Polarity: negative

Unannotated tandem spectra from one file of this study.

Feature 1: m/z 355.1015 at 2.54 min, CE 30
134.0343 22
193.0480 100

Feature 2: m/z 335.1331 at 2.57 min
173.0786 7
335.1331 100

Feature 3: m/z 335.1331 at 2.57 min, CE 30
111.0786 29
173.0785 100

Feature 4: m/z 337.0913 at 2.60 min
337.0915 100

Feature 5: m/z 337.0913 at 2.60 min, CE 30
93.0319 15
96.8565 7
96.8632 14
163.0365 6
191.0533 100
337.0894 9

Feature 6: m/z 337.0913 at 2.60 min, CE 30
191.0541 100

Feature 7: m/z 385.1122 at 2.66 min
385.1122 100

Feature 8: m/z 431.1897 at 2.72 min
431.1899 100

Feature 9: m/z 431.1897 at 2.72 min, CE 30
385.1846 100

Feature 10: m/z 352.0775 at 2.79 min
351.0703 17
352.0775 100

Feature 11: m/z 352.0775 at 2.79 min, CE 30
191.0534 90
352.0784 100

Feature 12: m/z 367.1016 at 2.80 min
367.1018 100
